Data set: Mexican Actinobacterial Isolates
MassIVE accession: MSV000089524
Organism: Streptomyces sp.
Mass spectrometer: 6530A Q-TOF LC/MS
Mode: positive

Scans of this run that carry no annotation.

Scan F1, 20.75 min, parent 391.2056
mz_values = [57.067, 71.088, 149.033, 173.161, 219.153, 264.974, 272.046]
intensity_values = [3, 19, 9, 100, 6, 40, 5]

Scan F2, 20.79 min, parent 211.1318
mz_values = [81.065, 137.965, 141.083, 183.092]
intensity_values = [100, 29, 10, 63]

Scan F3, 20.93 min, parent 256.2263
mz_values = [67.054, 70.958, 77.039, 91.058, 97.061, 109.098, 115.037, 121.107, 133.100, 158.028, 161.125, 203.178, 238.044, 239.038]
intensity_values = [19, 52, 40, 31, 16, 10, 23, 33, 21, 72, 5, 23, 100, 13]

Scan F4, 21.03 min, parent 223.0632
mz_values = [106.074, 108.089, 134.104, 162.134, 205.184, 207.029, 208.251, 208.812]
intensity_values = [12, 8, 19, 12, 4, 100, 2, 2]

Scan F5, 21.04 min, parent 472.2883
mz_values = [67.054, 81.070, 84.080, 95.087, 99.043, 100.119, 101.020, 102.091, 115.040, 123.114, 128.106, 144.061, 145.043, 157.085, 201.112, 216.120, 216.964, 258.169, 298.184]
intensity_values = [33, 18, 4, 4, 4, 2, 10, 14, 24, 40, 10, 16, 11, 5, 25, 62, 7, 100, 8]

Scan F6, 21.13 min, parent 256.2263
mz_values = [81.067, 93.929, 109.101, 121.061, 147.110, 163.147, 203.176, 220.171, 238.972]
intensity_values = [96, 25, 16, 9, 41, 5, 100, 10, 7]

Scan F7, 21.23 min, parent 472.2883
mz_values = [81.068, 84.079, 101.021, 115.038, 122.899, 123.115, 159.060, 201.109, 216.059, 216.122, 217.153, 217.211, 239.909, 258.170, 284.179, 340.230, 359.669, 376.863]
intensity_values = [27, 11, 30, 48, 22, 32, 14, 43, 6, 87, 4, 7, 8, 100, 23, 5, 2, 7]

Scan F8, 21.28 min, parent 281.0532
mz_values = [160.069, 161.079, 184.076, 196.068, 202.106, 248.998]
intensity_values = [100, 9, 25, 18, 7, 8]

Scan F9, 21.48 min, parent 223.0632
mz_values = [93.068, 105.070, 106.070, 132.938, 191.915, 207.030, 207.198]
intensity_values = [16, 17, 8, 3, 3, 100, 3]

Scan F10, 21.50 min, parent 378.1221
mz_values = [73.031, 173.075, 198.682, 246.078]
intensity_values = [11, 4, 9, 100]

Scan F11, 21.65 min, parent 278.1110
mz_values = [60.058, 83.051, 142.098, 142.122, 185.077, 195.913, 196.056]
intensity_values = [100, 43, 9, 4, 33, 30, 8]

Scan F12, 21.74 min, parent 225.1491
mz_values = [95.082, 135.122, 147.120, 173.131, 198.965, 225.147]
intensity_values = [7, 13, 25, 41, 4, 100]

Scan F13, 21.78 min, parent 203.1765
mz_values = [77.040, 84.961, 95.082, 96.876, 105.074, 109.102, 119.084, 123.112, 147.116, 148.124]
intensity_values = [34, 46, 14, 5, 16, 91, 59, 8, 100, 22]

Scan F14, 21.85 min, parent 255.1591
mz_values = [109.065, 125.095, 135.086, 137.092, 149.126, 167.132, 181.163, 195.130, 238.040]
intensity_values = [40, 14, 34, 100, 93, 6, 7, 5, 73]

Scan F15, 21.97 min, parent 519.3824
mz_values = [55.054, 87.052, 105.067, 173.166, 174.986, 483.243]
intensity_values = [100, 41, 80, 26, 4, 38]

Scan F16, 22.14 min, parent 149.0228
mz_values = [65.040, 120.025, 121.030, 145.882, 149.019]
intensity_values = [22, 5, 48, 3, 100]

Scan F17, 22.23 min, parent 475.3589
mz_values = [61.037, 62.061, 85.062, 105.069, 143.118, 173.165, 197.116, 248.177, 260.194]
intensity_values = [18, 100, 11, 13, 2, 49, 10, 4, 5]

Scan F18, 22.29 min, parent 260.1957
mz_values = [62.061, 130.165, 173.161, 174.016, 199.147]
intensity_values = [100, 16, 39, 2, 15]

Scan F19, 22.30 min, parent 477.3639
mz_values = [64.061, 67.054, 113.089, 250.176, 284.221]
intensity_values = [15, 24, 8, 100, 3]

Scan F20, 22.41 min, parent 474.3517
mz_values = [61.040, 199.148, 216.172, 227.040, 432.009]
intensity_values = [100, 11, 6, 11, 3]

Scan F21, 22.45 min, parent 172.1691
mz_values = [60.045, 130.157, 172.167]
intensity_values = [96, 18, 100]

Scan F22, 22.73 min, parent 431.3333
mz_values = [61.039, 135.111, 149.059, 216.169, 285.234, 338.234]
intensity_values = [100, 10, 41, 46, 17, 3]

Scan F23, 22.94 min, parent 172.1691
mz_values = [57.070, 57.102, 60.043, 61.107, 71.216, 172.169]
intensity_values = [63, 7, 100, 4, 8, 62]

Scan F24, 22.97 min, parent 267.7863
mz_values = [59.067, 102.091, 123.131, 126.134, 143.091, 151.074, 184.134, 227.129]
intensity_values = [23, 29, 4, 42, 100, 53, 21, 13]

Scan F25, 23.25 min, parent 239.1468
mz_values = [69.068, 134.105, 203.176]
intensity_values = [26, 100, 4]

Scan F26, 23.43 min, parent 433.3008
mz_values = [76.038, 116.138, 217.144, 344.059]
intensity_values = [100, 10, 29, 15]

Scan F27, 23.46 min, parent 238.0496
mz_values = [69.071, 83.081, 98.054, 125.091, 138.054, 182.063, 210.051, 211.073, 238.047]
intensity_values = [21, 13, 9, 8, 6, 41, 49, 2, 100]

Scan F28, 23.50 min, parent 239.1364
mz_values = [57.066, 84.049, 123.083, 137.055, 183.055]
intensity_values = [22, 100, 8, 76, 29]

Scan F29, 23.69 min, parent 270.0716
mz_values = [81.068, 123.077, 209.066, 210.078, 224.034, 225.039, 237.063, 238.064, 252.027, 254.039]
intensity_values = [2, 12, 29, 48, 10, 14, 4, 11, 100, 3]

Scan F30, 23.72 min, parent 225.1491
mz_values = [55.058, 112.037, 146.994, 169.048, 207.032, 207.098, 225.147]
intensity_values = [13, 20, 15, 8, 13, 26, 100]

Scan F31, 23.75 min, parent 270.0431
mz_values = [87.026, 128.053, 206.152, 209.066, 210.077, 224.034, 252.026]
intensity_values = [13, 7, 33, 43, 100, 35, 89]

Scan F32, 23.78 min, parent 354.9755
mz_values = [145.898, 173.221, 210.969, 263.973, 264.980, 265.971, 309.971, 310.334, 313.352]
intensity_values = [16, 12, 24, 5, 100, 10, 16, 12, 7]

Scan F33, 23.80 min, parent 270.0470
mz_values = [51.018, 67.052, 209.069, 210.069, 213.091, 224.022, 252.026, 252.130]
intensity_values = [9, 4, 18, 10, 10, 22, 100, 6]

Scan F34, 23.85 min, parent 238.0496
mz_values = [77.039, 105.036, 152.046, 182.055, 183.043, 210.052, 210.770, 210.966, 238.050]
intensity_values = [4, 2, 12, 44, 15, 66, 1, 1, 100]

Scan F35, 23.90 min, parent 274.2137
mz_values = [62.061, 87.060, 135.110, 187.182, 256.053, 257.096]
intensity_values = [100, 27, 13, 44, 9, 22]

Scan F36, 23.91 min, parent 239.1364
mz_values = [183.057, 210.069, 211.054]
intensity_values = [72, 19, 100]

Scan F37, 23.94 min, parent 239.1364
mz_values = [102.095, 106.035, 128.052, 129.092, 156.039, 210.054, 211.055]
intensity_values = [11, 27, 19, 7, 9, 44, 100]

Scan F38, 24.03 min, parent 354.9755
mz_values = [69.027, 97.063, 182.969, 238.047, 248.976, 260.210, 264.978, 265.750, 309.965]
intensity_values = [17, 7, 7, 4, 8, 32, 100, 8, 8]

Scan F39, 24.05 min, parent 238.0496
mz_values = [106.138, 127.047, 155.045, 182.058, 183.039, 210.057, 210.240, 238.052]
intensity_values = [2, 2, 10, 37, 2, 74, 4, 100]

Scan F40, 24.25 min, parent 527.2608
mz_values = [81.069, 85.099, 97.103, 107.083, 107.120, 109.096, 155.007, 160.081, 238.044, 267.212]
intensity_values = [100, 28, 3, 31, 5, 25, 23, 5, 31, 4]

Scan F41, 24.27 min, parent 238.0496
mz_values = [77.038, 105.070, 127.059, 135.866, 154.065, 156.036, 182.057, 210.054, 238.048]
intensity_values = [16, 2, 6, 1, 5, 6, 29, 50, 100]

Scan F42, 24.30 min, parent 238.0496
mz_values = [77.034, 117.859, 154.082, 155.081, 156.036, 182.064, 182.156, 210.056, 220.073, 221.104]
intensity_values = [18, 3, 41, 5, 2, 43, 4, 100, 7, 16]

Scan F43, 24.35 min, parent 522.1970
mz_values = [56.052, 123.112, 169.073, 194.046, 196.084, 207.044, 212.084, 222.063, 224.086, 238.053, 251.105, 264.310, 269.094, 270.064, 279.086, 281.106, 291.078, 292.089, 306.946, 309.098, 439.074]
intensity_values = [30, 35, 28, 50, 87, 10, 35, 11, 100, 61, 42, 12, 20, 28, 31, 10, 10, 30, 7, 54, 7]

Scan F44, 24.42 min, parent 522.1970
mz_values = [85.037, 95.085, 113.057, 123.078, 196.094, 222.052, 224.080, 225.091, 238.043, 249.083, 261.938, 291.099, 309.102, 309.737, 316.773, 334.264, 337.097, 390.310, 401.159, 419.423, 437.179, 437.379]
intensity_values = [10, 21, 26, 8, 16, 6, 100, 13, 6, 2, 5, 32, 89, 5, 8, 14, 7, 5, 26, 3, 9, 5]

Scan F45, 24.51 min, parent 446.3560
mz_values = [57.071, 61.040, 97.097, 111.082, 125.134, 163.152, 213.159, 230.184]
intensity_values = [7, 100, 3, 11, 3, 3, 7, 12]

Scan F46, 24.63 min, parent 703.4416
mz_values = [81.063, 116.963, 121.102, 128.965, 141.966, 163.153, 169.018, 184.017, 207.090, 208.017, 209.030, 211.037, 222.061, 225.050, 227.071, 253.090, 271.085, 366.167, 381.208, 425.231, 445.022, 518.204]
intensity_values = [8, 45, 10, 21, 15, 17, 8, 24, 14, 12, 13, 18, 11, 20, 100, 10, 17, 10, 19, 12, 13, 12]

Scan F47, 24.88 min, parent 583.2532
mz_values = [76.040, 211.090, 237.095, 263.117, 265.117, 278.129, 280.150, 291.117, 297.122, 304.116, 306.166, 319.117, 374.801, 402.173, 415.176, 465.242, 479.232, 509.193, 510.889, 565.257, 568.240, 583.254]
intensity_values = [19, 16, 16, 25, 13, 31, 37, 23, 32, 100, 46, 17, 22, 69, 13, 17, 13, 24, 15, 13, 22, 31]

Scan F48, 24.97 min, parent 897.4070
mz_values = [57.069, 71.081, 75.042, 80.974, 81.032, 81.070, 98.984, 99.044, 109.029, 109.867, 111.123, 127.040, 163.054, 173.020, 183.061, 257.250, 260.981, 261.032, 313.263, 335.074, 383.278, 874.009]
intensity_values = [6, 4, 7, 11, 3, 5, 100, 7, 33, 3, 5, 29, 10, 50, 10, 9, 5, 37, 5, 35, 6, 3]

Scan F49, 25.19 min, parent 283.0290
mz_values = [79.054, 79.089, 97.102, 250.968, 251.901, 267.000]
intensity_values = [28, 4, 33, 100, 4, 81]

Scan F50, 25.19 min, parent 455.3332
mz_values = [147.111, 238.091, 239.162, 240.775, 285.185, 335.109, 356.247]
intensity_values = [14, 15, 100, 4, 10, 29, 4]

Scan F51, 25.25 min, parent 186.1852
mz_values = [71.087, 81.074, 123.115, 186.182]
intensity_values = [19, 4, 22, 100]

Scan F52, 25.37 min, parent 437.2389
mz_values = [55.058, 61.041, 94.063, 95.081, 100.035, 106.063, 109.093, 119.087, 120.045, 123.076, 125.091, 134.059, 137.097, 138.084, 166.083, 204.071, 280.317, 401.956, 419.154]
intensity_values = [5, 9, 9, 9, 12, 15, 6, 2, 13, 7, 5, 100, 7, 6, 37, 8, 4, 5, 8]

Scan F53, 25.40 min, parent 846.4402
mz_values = [57.035, 65.039, 69.034, 71.046, 83.051, 103.049, 111.042, 115.056, 119.085, 129.056, 135.080]
intensity_values = [5, 3, 6, 2, 5, 2, 7, 5, 100, 12, 52]

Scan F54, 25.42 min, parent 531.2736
mz_values = [57.033, 69.033, 71.047, 83.047, 91.054, 99.047, 119.085, 129.054, 133.064, 135.079]
intensity_values = [3, 12, 4, 2, 3, 2, 100, 3, 11, 3]

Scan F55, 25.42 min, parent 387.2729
mz_values = [69.069, 71.047, 79.050, 81.070, 83.087, 93.066, 97.098, 98.977, 105.071, 109.100, 111.030, 121.101, 123.116, 127.115, 175.011]
intensity_values = [3, 9, 20, 22, 8, 11, 10, 35, 25, 100, 12, 2, 5, 19, 34]

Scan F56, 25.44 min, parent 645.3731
mz_values = [57.031, 69.035, 71.050, 81.037, 85.030, 91.050, 99.043, 107.085, 119.085, 129.053, 133.066, 135.080, 145.050]
intensity_values = [4, 6, 4, 2, 3, 3, 4, 11, 100, 4, 3, 26, 2]

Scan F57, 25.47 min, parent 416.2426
mz_values = [69.035, 85.028, 91.055, 93.067, 107.086, 108.091, 117.074, 119.085, 120.088, 135.078, 136.082]
intensity_values = [6, 4, 9, 2, 20, 2, 2, 100, 34, 12, 7]

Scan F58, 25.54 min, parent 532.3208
mz_values = [57.034, 69.034, 83.051, 85.029, 91.055, 107.084, 111.042, 119.086, 120.090, 133.064, 134.067, 135.079]
intensity_values = [2, 6, 3, 4, 4, 2, 3, 100, 20, 10, 2, 3]

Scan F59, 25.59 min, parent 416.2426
mz_values = [61.029, 69.032, 83.047, 91.054, 105.069, 107.083, 108.090, 111.045, 112.049, 117.076, 119.085, 120.088, 128.058, 135.079, 136.078]
intensity_values = [3, 6, 3, 11, 5, 23, 9, 4, 4, 3, 100, 36, 7, 18, 4]

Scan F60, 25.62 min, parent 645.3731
mz_values = [55.054, 59.049, 61.028, 69.030, 76.039, 81.037, 83.049, 85.028, 93.064, 107.083, 119.084, 129.052, 135.081]
intensity_values = [2, 6, 4, 4, 2, 3, 4, 5, 2, 11, 100, 3, 34]

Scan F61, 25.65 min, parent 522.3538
mz_values = [55.051, 71.085, 72.079, 84.042, 85.102, 111.112, 120.083, 122.058, 150.052, 151.103, 169.124, 176.070, 221.129, 221.188, 238.213, 239.192, 256.232, 267.127]
intensity_values = [3, 4, 13, 10, 7, 9, 3, 100, 17, 3, 3, 8, 9, 3, 16, 6, 3, 6]

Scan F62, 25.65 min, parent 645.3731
mz_values = [69.033, 83.047, 91.055, 105.071, 107.085, 109.099, 119.085, 129.059, 135.080]
intensity_values = [11, 5, 14, 3, 27, 6, 100, 8, 30]

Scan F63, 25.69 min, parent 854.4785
mz_values = [57.069, 69.071, 71.085, 81.070, 83.086, 95.085, 97.096, 111.111, 119.077, 123.114, 124.021, 240.086, 243.233, 268.258, 299.257, 299.904, 300.084, 308.114, 439.180, 544.308]
intensity_values = [14, 4, 4, 7, 5, 9, 4, 5, 8, 10, 6, 2, 4, 9, 100, 2, 4, 3, 4, 4]
